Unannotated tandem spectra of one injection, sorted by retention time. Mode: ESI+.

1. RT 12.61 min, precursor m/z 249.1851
mz | relative abundance
:--- | :---
132.9591 | 2.7
147.0220 | 2.5
161.0534 | 2.1
175.0328 | 5.3
187.1390 | 2.3
189.0345 | 10.5
191.0105 | 3.9
203.0322 | 4.1
205.0378 | 3.8
206.9866 | 5.7
213.1600 | 4.4
217.0955 | 2.3
221.1832 | 3.3
231.0517 | 100.0
232.0430 | 14.0

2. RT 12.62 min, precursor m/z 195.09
mz | relative abundance
:--- | :---
69.0061 | 2.4
81.0395 | 7.2
82.9885 | 3.3
95.0565 | 11.4
96.9201 | 4.8
106.8772 | 2.5
109.0268 | 3.0
120.9409 | 21.7
124.8942 | 9.5
132.9921 | 10.4
135.0372 | 22.5
135.9179 | 2.5
136.8786 | 11.0
137.9598 | 100.0
139.1559 | 10.8
149.0476 | 19.7
150.1935 | 2.1
151.0282 | 6.4
153.0369 | 8.4
158.9510 | 2.1
162.8105 | 24.4
165.0117 | 4.8
166.9915 | 28.2
175.0460 | 2.3
176.9541 | 75.8
180.0208 | 17.3

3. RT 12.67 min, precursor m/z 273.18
mz | relative abundance
:--- | :---
109.0109 | 2.7
123.0764 | 3.2
171.0026 | 3.5
179.0228 | 16.1
189.0393 | 5.4
194.9906 | 3.6
196.9800 | 36.0
198.8514 | 2.9
213.1168 | 8.1
214.9941 | 3.9
217.0211 | 5.7
226.9482 | 9.8
237.0028 | 9.6
241.0714 | 2.5
243.0908 | 5.7
245.0855 | 3.9
255.0723 | 100.0
256.0672 | 3.7
258.1091 | 2.5

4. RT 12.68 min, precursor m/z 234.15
mz | relative abundance
:--- | :---
117.0487 | 9.3
118.9803 | 7.3
119.9721 | 4.5
122.0491 | 3.3
123.8994 | 3.2
132.0202 | 3.9
139.0411 | 2.1
146.0108 | 14.6
147.0010 | 4.5
147.9245 | 29.1
149.0058 | 2.8
149.9540 | 3.3
157.9236 | 2.7
159.1077 | 3.6
160.0355 | 11.7
161.1428 | 3.2
163.9555 | 8.0
172.1579 | 2.5
174.0998 | 8.0
175.1147 | 10.0
175.9941 | 18.3
178.1793 | 21.7
186.0919 | 3.3
187.9800 | 33.7
188.9116 | 4.8
189.9185 | 7.6
191.1767 | 5.2
192.0221 | 47.5
199.0058 | 3.2
201.8696 | 2.7
204.0901 | 3.9
206.0531 | 25.9
216.0297 | 42.7
216.9260 | 100.0

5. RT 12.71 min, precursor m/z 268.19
mz | relative abundance
:--- | :---
98.1139 | 7.2
104.9850 | 5.1
109.0296 | 2.4
124.0386 | 4.0
125.9904 | 14.0
133.9129 | 4.7
143.1647 | 5.0
151.8745 | 2.5
155.0174 | 6.3
175.0375 | 3.1
176.1353 | 4.2
179.1531 | 4.2
180.8992 | 3.8
182.9939 | 41.7
184.0769 | 3.8
185.0165 | 6.3
187.0459 | 2.1
191.0458 | 2.6
193.1707 | 4.1
194.0239 | 3.0
196.9710 | 3.5
201.0371 | 3.0
208.0763 | 7.5
209.0356 | 2.6
211.9657 | 12.3
218.1176 | 7.3
221.9124 | 14.9
223.2097 | 2.4
224.9354 | 11.8
226.0099 | 4.5
233.1436 | 18.5
236.0797 | 11.2
240.1363 | 6.8
250.0634 | 75.8
250.9751 | 100.0
252.9612 | 10.1

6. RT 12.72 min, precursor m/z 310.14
mz | relative abundance
:--- | :---
133.8601 | 2.2
162.1981 | 2.4
163.0135 | 3.5
190.9538 | 3.0
195.8443 | 2.7
221.2636 | 6.1
224.1528 | 3.7
234.8575 | 4.9
236.1059 | 5.7
250.1178 | 2.7
252.1780 | 3.5
254.0357 | 4.2
264.1846 | 11.5
266.1757 | 53.5
268.1283 | 2.0
274.0459 | 8.8
275.1489 | 31.8
278.1396 | 27.1
282.1652 | 11.7
291.9802 | 100.0
293.0836 | 60.7
295.1990 | 3.2

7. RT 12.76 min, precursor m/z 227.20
mz | relative abundance
:--- | :---
90.9758 | 2.1
96.9899 | 2.8
107.0593 | 2.4
108.9797 | 4.6
111.0238 | 6.6
115.1184 | 2.7
121.0861 | 2.0
124.8807 | 3.6
126.9364 | 3.1
133.0414 | 2.2
135.0202 | 4.1
138.9828 | 6.9
143.0041 | 10.7
149.0376 | 4.8
152.8314 | 4.5
154.9715 | 3.2
157.0442 | 12.4
158.8331 | 12.4
163.0039 | 4.5
166.9179 | 14.8
168.0204 | 3.4
168.9725 | 4.1
170.1185 | 3.6
171.0337 | 19.7
177.1724 | 3.7
181.0046 | 12.7
183.2085 | 5.1
184.1745 | 3.7
184.9087 | 15.8
191.0845 | 17.1
194.9479 | 40.2
198.9963 | 13.7
209.0475 | 100.0
212.0473 | 4.2

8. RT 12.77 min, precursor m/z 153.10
mz | relative abundance
:--- | :---
54.9731 | 8.6
56.9501 | 8.1
69.0000 | 3.6
82.9904 | 17.5
83.9373 | 63.9
93.0356 | 22.5
95.0532 | 27.9
97.0452 | 7.0
107.0579 | 32.0
109.0000 | 3.8
120.8674 | 100.0
124.9736 | 61.3
134.9829 | 68.1
135.8891 | 8.2

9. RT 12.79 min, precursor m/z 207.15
mz | relative abundance
:--- | :---
71.9778 | 22.2
82.9586 | 5.0
89.0254 | 20.4
97.0196 | 4.8
100.8652 | 2.8
105.0321 | 2.9
109.0741 | 10.7
110.9568 | 5.4
118.9661 | 20.8
121.0425 | 7.0
122.9490 | 25.5
125.1331 | 2.1
129.0918 | 14.1
131.8644 | 2.9
132.9356 | 56.5
137.0901 | 14.0
139.1218 | 2.1
143.1705 | 3.3
145.0492 | 15.4
147.0025 | 25.2
149.0495 | 25.1
151.0806 | 69.0
159.0259 | 2.7
161.0056 | 68.2
163.1644 | 10.3
164.9890 | 56.8
171.1653 | 3.7
174.9191 | 20.4
179.0901 | 26.1
189.0141 | 100.0
192.0610 | 14.7

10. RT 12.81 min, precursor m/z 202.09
mz | relative abundance
:--- | :---
72.9070 | 4.7
95.8983 | 2.7
124.0644 | 13.8
132.0298 | 3.5
145.8510 | 100.0
147.1129 | 2.3
158.0150 | 5.4
160.0834 | 5.1
166.0457 | 6.2
170.0750 | 2.5
174.0945 | 7.3
183.9363 | 14.7
184.8524 | 9.5
187.0751 | 8.5

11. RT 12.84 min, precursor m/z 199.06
mz | relative abundance
:--- | :---
71.9461 | 25.2
74.0941 | 3.4
81.0343 | 2.4
85.9139 | 9.1
86.9303 | 10.3
96.8824 | 6.4
98.9167 | 2.2
108.9425 | 9.6
110.8553 | 5.2
121.0153 | 4.3
125.0207 | 21.7
125.9799 | 100.0
127.9613 | 5.1
128.8861 | 5.4
129.9957 | 8.0
130.9859 | 2.4
134.9350 | 30.3
138.9635 | 8.3
141.8627 | 6.9
142.9769 | 14.1
143.9642 | 5.7
154.9940 | 3.6
155.9117 | 3.5
156.9612 | 25.3
162.8412 | 14.2
166.0840 | 3.0
167.0234 | 6.7
171.0414 | 21.1
171.9791 | 17.1
179.9430 | 2.8
180.9772 | 70.6
181.8707 | 8.6
183.9980 | 4.3

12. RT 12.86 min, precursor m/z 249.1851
mz | relative abundance
:--- | :---
146.9831 | 2.7
175.0828 | 6.5
187.1622 | 2.3
188.9577 | 18.3
191.1482 | 4.7
192.9767 | 5.6
203.0426 | 7.5
204.9482 | 3.1
207.0125 | 5.1
213.1666 | 3.7
221.0660 | 2.5
231.0466 | 100.0
232.1740 | 14.7

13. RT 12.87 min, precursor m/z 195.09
mz | relative abundance
:--- | :---
71.0572 | 2.5
81.0085 | 2.0
88.8994 | 8.9
106.8702 | 4.1
108.9328 | 3.7
110.0445 | 2.1
120.9141 | 9.3
123.0090 | 6.8
125.0145 | 14.4
126.0873 | 2.0
132.8834 | 4.0
134.9577 | 24.4
135.9664 | 5.8
136.9509 | 13.9
137.8905 | 80.7
138.8555 | 10.4
148.9648 | 13.6
151.0679 | 8.8
152.9697 | 21.6
162.8892 | 8.5
164.9107 | 6.0
166.2152 | 2.5
166.9820 | 9.9
177.0208 | 100.0
178.2159 | 2.7
179.9132 | 16.7

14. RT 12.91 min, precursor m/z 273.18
mz | relative abundance
:--- | :---
156.9975 | 2.3
172.9276 | 3.3
179.0914 | 9.7
184.9521 | 2.3
189.0009 | 11.6
197.0276 | 15.3
199.0525 | 3.0
213.0258 | 4.0
214.9540 | 6.0
217.1202 | 6.4
225.0906 | 3.4
227.1127 | 4.8
231.1186 | 2.1
237.0418 | 5.3
240.9925 | 2.7
243.0067 | 19.0
245.0315 | 3.8
255.0125 | 100.0
258.1231 | 2.6

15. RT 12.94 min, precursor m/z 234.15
mz | relative abundance
:--- | :---
72.0565 | 2.6
108.0706 | 2.4
119.0503 | 4.4
123.9303 | 2.1
145.9749 | 24.6
147.9189 | 22.3
148.9462 | 3.2
149.9263 | 3.4
155.9044 | 2.6
160.0833 | 23.2
162.0349 | 4.4
174.1030 | 14.3
175.0025 | 17.8
176.0870 | 10.9
176.9825 | 4.2
177.8151 | 6.5
187.9996 | 23.9
190.1744 | 2.7
192.1544 | 16.7
198.0217 | 2.9
201.8683 | 4.9
206.0539 | 18.3
215.9419 | 30.3
216.9243 | 100.0

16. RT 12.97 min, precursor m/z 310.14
mz | relative abundance
:--- | :---
153.0847 | 15.8
153.9458 | 9.6
168.8954 | 39.5
170.0712 | 9.2
227.0852 | 3.3
232.0808 | 2.7
237.2385 | 2.8
241.1803 | 3.3
247.9496 | 3.5
249.2066 | 2.2
249.9676 | 2.2
254.0172 | 3.3
264.0648 | 7.9
266.0208 | 40.5
275.0262 | 13.1
278.0881 | 100.0
281.0974 | 3.2
282.0029 | 2.0
292.0436 | 44.6
293.0400 | 29.0
295.1548 | 2.1

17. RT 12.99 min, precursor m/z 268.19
mz | relative abundance
:--- | :---
84.0077 | 4.0
85.9913 | 5.6
100.0203 | 4.2
110.0397 | 7.3
122.1392 | 3.9
130.9400 | 7.2
141.8290 | 4.9
142.9598 | 5.6
148.0873 | 9.1
148.9745 | 6.6
149.9638 | 6.6
157.1621 | 11.5
159.1457 | 4.4
161.9932 | 5.0
163.8763 | 5.8
166.0084 | 3.9
168.8029 | 10.7
180.0371 | 5.9
181.1076 | 6.5
183.0261 | 63.3
185.0461 | 9.2
190.0033 | 5.2
208.8581 | 10.3
217.0832 | 4.1
218.0159 | 10.3
222.1233 | 31.8
225.0773 | 9.4
226.1003 | 15.6
231.9356 | 5.9
233.1395 | 12.9
236.1625 | 5.1
237.0885 | 4.5
240.1615 | 9.0
250.0332 | 37.2
251.0706 | 100.0
253.0667 | 5.9

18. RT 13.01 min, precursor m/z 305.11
mz | relative abundance
:--- | :---
152.9901 | 54.5
168.9760 | 100.0
213.2388 | 2.0
247.0735 | 2.0
258.9810 | 3.0
261.0773 | 2.5
276.9812 | 4.6
286.9953 | 16.5
288.1259 | 2.1

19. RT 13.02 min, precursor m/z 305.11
mz | relative abundance
:--- | :---
57.0027 | 5.5
58.0218 | 4.8
99.9425 | 4.7
121.0286 | 5.3
153.1019 | 53.1
169.0791 | 100.0
179.0390 | 5.5
196.8104 | 5.0
305.1080 | 69.3

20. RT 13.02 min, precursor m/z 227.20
mz | relative abundance
:--- | :---
83.0302 | 2.1
85.0023 | 5.1
97.0021 | 3.3
110.9895 | 19.3
112.9231 | 3.5
121.1077 | 2.8
123.0524 | 5.4
127.0081 | 5.6
129.1459 | 7.1
135.0269 | 3.6
137.0461 | 4.7
140.9734 | 6.0
143.0337 | 6.7
147.1249 | 3.7
148.8503 | 9.2
155.1513 | 3.4
157.1491 | 16.2
158.8054 | 52.2
165.1534 | 3.9
167.0320 | 16.1
168.9870 | 4.8
169.9844 | 3.9
170.9677 | 41.5
176.9204 | 18.8
180.8349 | 13.2
182.9585 | 2.8
183.8252 | 7.1
185.0407 | 35.0
191.0682 | 23.1
195.0338 | 91.5
196.9814 | 5.2
199.0017 | 34.6
208.9995 | 100.0
209.7835 | 7.0
212.1350 | 4.1

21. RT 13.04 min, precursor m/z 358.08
mz | relative abundance
:--- | :---
110.9418 | 3.3
138.8592 | 18.3
173.9158 | 100.0
201.7677 | 2.4
295.0994 | 2.7
296.2194 | 2.2
311.9603 | 5.7
322.2804 | 2.9
323.1032 | 8.2
326.1562 | 2.1
339.9984 | 12.4
341.0260 | 65.0

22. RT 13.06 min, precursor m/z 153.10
mz | relative abundance
:--- | :---
59.0016 | 6.3
69.9712 | 4.3
73.0261 | 5.0
83.9841 | 16.4
92.9434 | 11.3
94.9496 | 100.0
96.9800 | 33.1
106.9813 | 22.2
109.0252 | 66.6
110.8730 | 10.2
120.9130 | 56.0
124.9854 | 17.8
134.9984 | 91.4
136.1194 | 7.5
138.1346 | 5.8
138.8620 | 5.0

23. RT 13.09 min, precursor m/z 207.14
mz | relative abundance
:--- | :---
71.9509 | 12.6
80.9953 | 6.2
83.0559 | 3.8
88.9157 | 14.5
97.0136 | 8.1
104.8845 | 4.3
106.9081 | 5.8
109.0623 | 3.0
120.9624 | 3.1
123.0138 | 22.8
129.0195 | 8.9
133.0081 | 41.7
136.9642 | 15.6
144.8915 | 5.2
146.9367 | 20.8
148.9796 | 8.7
150.9227 | 32.0
161.0124 | 14.7
163.0421 | 2.3
165.0453 | 14.2
179.0501 | 12.6
188.9634 | 100.0
192.0420 | 19.2

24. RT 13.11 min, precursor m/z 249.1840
mz | relative abundance
:--- | :---
118.9699 | 2.2
147.0011 | 3.4
161.0943 | 4.0
172.8867 | 5.7
174.9841 | 4.9
187.2084 | 2.3
189.0204 | 13.8
191.1083 | 7.8
192.9538 | 9.8
203.1111 | 13.4
205.1344 | 5.4
206.9764 | 7.9
213.1437 | 3.8
221.0025 | 6.9
231.0641 | 100.0
231.9701 | 18.3

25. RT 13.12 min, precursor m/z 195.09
mz | relative abundance
:--- | :---
81.0576 | 4.5
88.9328 | 8.5
93.0004 | 3.1
95.0516 | 9.5
106.9486 | 7.0
108.9833 | 9.5
111.0153 | 14.4
120.9385 | 17.9
122.9899 | 17.1
124.8937 | 11.7
132.9688 | 4.6
134.9762 | 18.0
136.0208 | 2.5
137.0067 | 5.2
137.8708 | 60.4
139.0693 | 10.6
149.0908 | 9.7
149.9255 | 4.3
153.0075 | 5.0
162.9084 | 8.7
164.8819 | 3.1
167.0531 | 7.7
177.0279 | 100.0
177.7982 | 2.6
179.9138 | 4.9

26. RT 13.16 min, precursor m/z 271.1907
mz | relative abundance
:--- | :---
178.9824 | 2.1
185.0054 | 5.5
189.0056 | 7.6
195.1230 | 3.9
196.9024 | 15.4
198.9716 | 6.8
199.9613 | 2.5
201.1309 | 3.1
210.9865 | 2.5
213.0673 | 9.7
215.0411 | 5.1
217.0747 | 5.3
225.1702 | 2.6
227.0260 | 11.7
229.0379 | 7.2
230.0687 | 2.2
237.0891 | 9.8
243.0842 | 18.3
245.0760 | 5.5
255.0009 | 100.0
255.9314 | 8.9
258.0811 | 3.5

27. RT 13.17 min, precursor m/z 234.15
mz | relative abundance
:--- | :---
94.9800 | 5.3
96.0258 | 4.8
104.8870 | 2.0
106.0677 | 2.2
113.0060 | 21.0
113.8853 | 11.3
118.9867 | 4.8
119.8863 | 2.7
122.0853 | 3.0
137.9758 | 4.0
145.9480 | 10.0
148.0827 | 16.1
159.0023 | 2.5
160.1230 | 9.7
161.8826 | 3.7
173.9608 | 6.9
174.9536 | 12.7
176.0127 | 27.8
176.9617 | 2.8
178.0590 | 11.2
188.0612 | 15.1
189.0807 | 3.3
189.9152 | 5.2
190.9847 | 23.4
192.0055 | 100.0
198.1218 | 2.8
198.9747 | 4.2
201.8311 | 6.0
206.1075 | 19.7
216.0212 | 54.6
216.9083 | 47.9
218.9741 | 4.1

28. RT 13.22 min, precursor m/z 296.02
mz | relative abundance
:--- | :---
214.0416 | 14.7
215.0494 | 100.0
250.0185 | 13.6

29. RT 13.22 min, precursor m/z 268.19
mz | relative abundance
:--- | :---
81.9057 | 10.7
107.0050 | 10.6
130.0153 | 10.6
130.8967 | 45.0
136.0610 | 17.7
137.9505 | 14.3
147.8136 | 14.6
148.9217 | 9.6
149.9514 | 20.8
157.0887 | 21.6
159.0984 | 21.2
162.0905 | 30.3
163.9964 | 10.8
169.1093 | 12.4
183.1488 | 57.6
184.8669 | 52.1
188.9176 | 12.9
191.0731 | 10.3
193.9256 | 17.4
197.1764 | 41.4
212.1060 | 17.8
214.8685 | 16.1
218.0327 | 50.0
222.0791 | 31.3
223.1712 | 9.9
224.0018 | 13.5
226.0436 | 33.6
233.0156 | 18.5
236.1367 | 16.1
237.9066 | 11.7
238.9515 | 10.0
240.0916 | 98.3
250.0596 | 100.0
251.0561 | 54.7
252.9160 | 15.4
253.9654 | 15.8

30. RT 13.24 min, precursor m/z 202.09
mz | relative abundance
:--- | :---
73.0567 | 2.2
123.9355 | 18.1
132.1437 | 8.3
142.0760 | 13.1
145.9049 | 100.0
156.9524 | 3.2
158.8682 | 2.2
159.9895 | 7.4
169.9272 | 4.7
173.0951 | 4.2
174.1564 | 18.9
183.9550 | 14.6
184.9597 | 12.8
187.0317 | 4.8

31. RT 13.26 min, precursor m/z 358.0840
mz | relative abundance
:--- | :---
110.9254 | 3.9
138.9600 | 22.8
173.9404 | 100.0
201.9531 | 2.8
311.9492 | 10.9
322.0855 | 2.2
322.8931 | 9.2
340.0981 | 21.1
340.9293 | 65.4

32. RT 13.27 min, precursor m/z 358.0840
mz | relative abundance
:--- | :---
58.0834 | 4.0
59.0382 | 3.5
99.0407 | 4.2
138.9943 | 39.8
174.0911 | 9.5
177.1487 | 4.0
190.1075 | 3.7
238.7861 | 4.4
309.6661 | 4.1
314.9054 | 3.5
341.1803 | 9.8
358.0842 | 100.0

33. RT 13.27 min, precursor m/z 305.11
mz | relative abundance
:--- | :---
107.0438 | 2.8
152.9476 | 56.0
168.9703 | 100.0
257.1444 | 16.0
259.0288 | 8.1
261.0717 | 3.7
269.0565 | 2.9
276.9465 | 5.9
287.0038 | 35.4
288.0597 | 2.2

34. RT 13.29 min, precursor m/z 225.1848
mz | relative abundance
:--- | :---
94.9864 | 2.5
96.9088 | 2.9
109.0563 | 6.2
110.9119 | 3.4
120.9690 | 2.0
123.0012 | 3.1
125.0744 | 4.0
127.0090 | 3.9
129.0661 | 3.8
135.0759 | 4.6
137.0703 | 3.1
138.9837 | 4.3
142.9222 | 6.8
149.0358 | 3.4
152.9661 | 2.9
156.9297 | 17.2
158.8063 | 22.6
167.0441 | 12.0
170.9579 | 16.3
176.9310 | 17.8
180.9570 | 6.8
183.0743 | 4.1
183.9083 | 6.1
185.1016 | 14.6
191.1423 | 14.8
194.1378 | 4.3
195.0497 | 71.5
196.9217 | 4.1
198.9547 | 12.6
208.9946 | 100.0
209.8752 | 6.2

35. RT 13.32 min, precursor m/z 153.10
mz | relative abundance
:--- | :---
58.9250 | 4.1
82.8735 | 5.0
83.9668 | 11.5
92.9413 | 20.1
94.9359 | 100.0
96.9733 | 57.5
99.1201 | 4.6
107.0574 | 3.2
109.0734 | 44.4
110.9852 | 21.7
120.9657 | 51.3
135.0789 | 51.1
136.0476 | 3.3

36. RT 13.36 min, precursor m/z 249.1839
mz | relative abundance
:--- | :---
108.9925 | 3.1
118.9145 | 2.8
120.9619 | 2.8
133.0299 | 3.1
134.9692 | 2.6
139.0536 | 2.7
146.9641 | 4.5
149.1290 | 2.2
152.9222 | 3.3
161.0656 | 2.9
167.1023 | 2.3
173.0271 | 2.4
175.0252 | 6.8
179.0458 | 2.1
187.0150 | 4.7
189.0449 | 13.8
191.0833 | 2.2
193.0835 | 8.4
202.9636 | 12.6
205.1607 | 2.3
206.9749 | 5.9
213.1487 | 5.0
231.0291 | 100.0
232.0240 | 5.0
233.9081 | 2.1

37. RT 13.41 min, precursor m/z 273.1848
mz | relative abundance
:--- | :---
179.8654 | 2.2
197.0351 | 4.0
199.0932 | 2.2
212.9057 | 4.5
217.0247 | 4.5
227.0649 | 100.0
229.0220 | 4.3
231.0213 | 3.1
237.0375 | 2.5
241.0614 | 2.4
243.2107 | 3.0
244.9033 | 18.8
255.0650 | 28.5
255.9457 | 2.6

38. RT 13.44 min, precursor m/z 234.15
mz | relative abundance
:--- | :---
94.9874 | 5.8
98.0068 | 5.4
107.9216 | 2.3
113.0249 | 11.0
113.9633 | 5.2
119.0521 | 2.8
120.0019 | 4.1
121.0730 | 4.7
133.0038 | 2.2
134.9842 | 3.8
140.9521 | 2.0
145.9784 | 11.5
147.8474 | 26.7
152.1195 | 2.5
159.9571 | 9.2
162.0368 | 3.6
163.9650 | 2.6
174.0214 | 9.7
175.1063 | 19.3
176.0730 | 16.1
176.9518 | 2.5
178.0168 | 15.3
186.9688 | 3.0
188.0938 | 9.3
189.1664 | 2.1
189.9604 | 10.6
190.9723 | 24.1
191.9796 | 100.0
198.9647 | 3.2
202.0049 | 2.8
205.0447 | 3.2
206.1033 | 27.6
216.0926 | 45.5
216.9224 | 88.7
220.0572 | 4.2

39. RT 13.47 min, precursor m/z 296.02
mz | relative abundance
:--- | :---
71.8826 | 5.3
131.0845 | 13.4
141.0556 | 5.6
214.0420 | 12.2
215.0495 | 100.0
250.0182 | 13.8
290.3595 | 6.1

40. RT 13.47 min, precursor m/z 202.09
mz | relative abundance
:--- | :---
104.1206 | 2.8
122.0468 | 3.2
124.0116 | 14.6
131.8258 | 5.6
138.0570 | 3.5
140.9613 | 2.5
142.0714 | 5.7
146.0060 | 100.0
154.0080 | 2.0
155.9096 | 3.3
169.9126 | 18.2
173.9866 | 6.2
184.2237 | 8.6
184.9852 | 4.0

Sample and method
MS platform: LTQ Orbitrap XL
Preparation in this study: LC-HRMS/MS on LTQ Orbitrap XL, positive electrospray ionization mode.
Study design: Non-target screening of polar organic contaminants in Swiss wastewater effluent using high resolution MS/MS.
Material: wastewater effluent
Method: positive mode, LTQ Orbitrap XL
Title: Characterising Swiss Wastewater with HR-MS/MS 2014
Accession: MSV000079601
